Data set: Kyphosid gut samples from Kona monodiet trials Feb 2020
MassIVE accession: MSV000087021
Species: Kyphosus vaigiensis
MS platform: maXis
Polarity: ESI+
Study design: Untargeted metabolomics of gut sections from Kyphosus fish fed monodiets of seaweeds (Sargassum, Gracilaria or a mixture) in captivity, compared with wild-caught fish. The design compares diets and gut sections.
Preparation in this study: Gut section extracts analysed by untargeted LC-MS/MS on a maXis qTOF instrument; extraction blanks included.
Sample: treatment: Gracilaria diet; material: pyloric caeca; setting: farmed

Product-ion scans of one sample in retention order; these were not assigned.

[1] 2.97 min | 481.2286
81.024 / 0.11
86.087 / 0.20
112.043 / 0.15
120.073 / 0.10
127.043 / 0.12
135.025 / 0.06
136.069 / 1.00
137.071 / 0.12
152.051 / 0.33
155.111 / 0.06
187.068 / 0.34
195.109 / 0.06
205.078 / 0.06
218.083 / 0.05
249.159 / 0.37
250.158 / 0.07
265.117 / 0.22
266.117 / 0.07
277.154 / 0.13
293.116 / 0.09

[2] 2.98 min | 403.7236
81.024 / 0.15
84.070 / 0.16
86.086 / 0.09
102.045 / 0.10
112.043 / 0.07
116.063 / 0.48
129.096 / 1.00
130.099 / 0.06
136.056 / 0.43
141.097 / 0.60
152.052 / 0.55
155.111 / 0.07
157.128 / 0.12
169.093 / 0.50
173.124 / 0.19
187.104 / 0.37
188.107 / 0.08
199.104 / 0.68
200.105 / 0.07
200.136 / 0.26
201.117 / 0.06
227.101 / 0.22
280.161 / 0.07
284.158 / 0.21
285.165 / 0.06
297.192 / 0.30
298.196 / 0.07
394.241 / 0.07

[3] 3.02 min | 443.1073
81.024 / 0.11
129.095 / 0.06
135.023 / 0.12
136.055 / 0.55
137.057 / 0.04
152.051 / 1.00
153.052 / 0.10
157.092 / 0.05
216.084 / 0.09

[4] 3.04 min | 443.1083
81.024 / 0.20
86.086 / 0.04
101.064 / 0.05
112.043 / 0.05
129.095 / 0.11
130.045 / 0.04
135.023 / 0.12
136.055 / 0.75
137.058 / 0.09
143.113 / 0.05
147.105 / 0.07
152.051 / 1.00
153.034 / 0.11
153.052 / 0.08
157.094 / 0.11
183.108 / 0.05
215.137 / 0.08
228.134 / 0.05
241.131 / 0.05

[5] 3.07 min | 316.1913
84.035 / 0.16
84.071 / 0.11
86.087 / 1.00
102.047 / 0.12
110.065 / 0.12
116.063 / 0.31
129.096 / 0.27
130.086 / 0.14
140.064 / 0.15
141.061 / 0.18
142.116 / 0.12
147.108 / 0.13
154.055 / 0.14
156.070 / 0.13
158.087 / 0.32
159.071 / 0.11
168.060 / 0.09
175.115 / 0.71
185.088 / 0.13
187.103 / 0.30
197.126 / 0.11
203.100 / 0.35
226.115 / 0.09
227.098 / 0.16
231.093 / 0.13
244.163 / 0.23
269.123 / 0.14
304.159 / 0.11

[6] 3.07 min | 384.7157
84.036 / 0.29
84.071 / 0.20
86.086 / 0.08
102.045 / 0.16
110.061 / 0.12
112.043 / 0.22
129.095 / 0.25
130.080 / 0.20
136.055 / 0.41
141.097 / 0.21
147.105 / 0.22
155.076 / 0.37
156.077 / 0.13
167.077 / 0.12
173.086 / 0.35
173.127 / 0.09
183.073 / 0.09
183.145 / 0.51
195.074 / 0.11
211.142 / 0.32
215.135 / 0.12
226.152 / 0.19
244.163 / 1.00
245.166 / 0.10
313.188 / 0.12
325.185 / 0.23
341.181 / 0.11
358.209 / 0.17

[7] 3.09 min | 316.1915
84.034 / 0.11
84.071 / 0.10
86.087 / 1.00
102.047 / 0.12
112.078 / 0.09
115.079 / 0.13
116.064 / 0.35
129.096 / 0.18
130.090 / 0.14
140.064 / 0.14
141.060 / 0.10
147.106 / 0.09
154.055 / 0.11
158.086 / 0.27
159.071 / 0.12
175.114 / 0.57
185.089 / 0.14
187.104 / 0.15
197.123 / 0.09
199.176 / 0.11
203.099 / 0.33
227.100 / 0.18
231.095 / 0.10
244.163 / 0.09
252.098 / 0.10
269.122 / 0.19
287.133 / 0.08
304.159 / 0.10

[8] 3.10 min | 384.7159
84.034 / 0.11
84.070 / 0.07
86.088 / 0.17
102.047 / 0.27
110.052 / 0.10
110.066 / 0.08
128.064 / 0.08
129.096 / 0.28
130.079 / 0.21
136.068 / 0.11
141.096 / 0.07
147.107 / 0.34
155.076 / 0.47
156.077 / 0.07
167.076 / 0.08
173.087 / 0.37
183.145 / 0.53
184.148 / 0.10
211.141 / 0.38
215.135 / 0.09
226.151 / 0.17
244.164 / 1.00
245.164 / 0.13
313.185 / 0.13
324.154 / 0.07
325.186 / 0.23
341.184 / 0.10
358.207 / 0.21

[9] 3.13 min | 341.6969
84.035 / 0.09
86.087 / 1.00
98.051 / 0.10
110.063 / 0.09
115.081 / 0.11
116.063 / 0.36
129.096 / 0.27
136.069 / 0.32
141.097 / 0.11
154.054 / 0.13
156.071 / 0.08
157.102 / 0.08
157.128 / 0.18
158.087 / 0.31
167.116 / 0.09
169.091 / 0.09
175.115 / 0.92
185.119 / 0.09
195.108 / 0.09
199.103 / 0.39
226.117 / 0.15
227.099 / 0.45
244.127 / 0.15
245.108 / 0.11
269.121 / 0.20
286.146 / 0.07
287.134 / 0.21
304.158 / 0.13

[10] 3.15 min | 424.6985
120.074 / 1.00
121.077 / 0.11
140.076 / 0.04
158.087 / 0.05
173.051 / 0.07
175.114 / 0.10
191.114 / 0.12
255.143 / 0.21
272.170 / 0.06
288.081 / 0.08
343.208 / 0.15

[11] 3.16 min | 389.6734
86.085 / 0.12
88.029 / 0.14
102.047 / 0.14
104.044 / 0.38
113.063 / 0.25
116.063 / 0.11
127.044 / 0.14
129.096 / 0.13
133.025 / 0.58
136.070 / 0.15
150.053 / 1.00
159.070 / 0.32
161.069 / 0.12
171.144 / 0.40
172.111 / 0.15
173.087 / 0.15
185.052 / 0.14
187.105 / 0.14
199.140 / 0.18
207.077 / 0.15
215.098 / 0.12
217.139 / 0.12
224.064 / 0.11
230.075 / 0.24
287.096 / 0.16
311.098 / 0.10
314.169 / 0.12
339.091 / 0.17

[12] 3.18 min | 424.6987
103.046 / 0.05
120.074 / 1.00
121.077 / 0.10
140.075 / 0.05
158.087 / 0.05
173.052 / 0.06
175.115 / 0.11
191.114 / 0.09
255.143 / 0.17
272.170 / 0.04
288.081 / 0.07
343.207 / 0.13
